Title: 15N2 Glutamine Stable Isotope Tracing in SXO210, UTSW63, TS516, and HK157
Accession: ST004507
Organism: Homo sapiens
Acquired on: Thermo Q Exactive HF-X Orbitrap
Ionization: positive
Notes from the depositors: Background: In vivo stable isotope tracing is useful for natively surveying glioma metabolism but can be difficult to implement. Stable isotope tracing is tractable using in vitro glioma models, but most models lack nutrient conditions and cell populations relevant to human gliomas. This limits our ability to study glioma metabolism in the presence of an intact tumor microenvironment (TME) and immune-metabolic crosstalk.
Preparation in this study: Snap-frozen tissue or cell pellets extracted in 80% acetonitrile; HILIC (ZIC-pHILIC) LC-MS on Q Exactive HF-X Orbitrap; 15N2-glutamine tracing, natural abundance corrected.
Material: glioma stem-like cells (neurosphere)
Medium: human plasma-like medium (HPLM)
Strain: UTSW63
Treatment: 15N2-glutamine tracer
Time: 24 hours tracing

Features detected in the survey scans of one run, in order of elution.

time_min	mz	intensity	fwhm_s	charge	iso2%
2.46	155.070	2.6e4	16	-	-
2.46	127.061	2.6e4	14	-	-
2.46	212.100	2.6e4	22	-	-
2.46	211.136	2.5e4	18	-	-
2.46	840.571	2.4e4	26	-	-
2.48	173.080	6.1e4	19	-	-
2.48	225.962	4.2e4	15	-	-
2.48	628.535	3.5e4	6	-	-
2.48	218.153	2.6e4	19	-	-
2.48	209.988	2.4e4	20	-	-
2.48	285.297	2.3e4	14	-	-
2.50	209.012	1.3e5	150	-	-
2.50	350.162	3.3e4	13	-	-
2.52	394.175	2.4e5	75	-	-
2.52	747.569	3.3e4	30	-	-
2.52	193.133	2.5e4	19	-	-
2.54	216.941	3.4e4	76	-	-
2.54	85.039	3.0e4	8	-	-
2.54	345.151	2.8e4	16	-	-
2.54	169.133	2.6e4	16	-	-
2.54	129.065	2.3e4	5	-	-
2.54	780.586	2.1e4	6	-	-
2.56	173.080	3.8e4	7	-	-
2.56	372.100	3.0e4	21	-	-
2.58	72.081	4.8e4	105	-	-
2.58	170.117	2.0e4	15	-	-
2.60	97.065	2.5e4	29	-	-
2.60	773.622	2.1e4	5	-	-
2.62	193.001	2.2e5	143	-	-
2.62	148.096	1.7e5	18	-	-
2.62	75.067	3.5e4	27	-	-
2.62	114.055	2.6e4	11	-	-
2.62	240.881	2.5e4	23	-	-
2.62	223.080	2.3e4	7	-	-
2.63	169.001	3.7e4	61	-	-
2.63	98.071	2.2e4	13	-	-
2.65	564.504	2.2e4	19	-	-
2.67	130.086	2.0e5	15	-	-
2.67	89.115	2.4e4	9	-	-
2.67	372.346	2.2e4	11	-	-
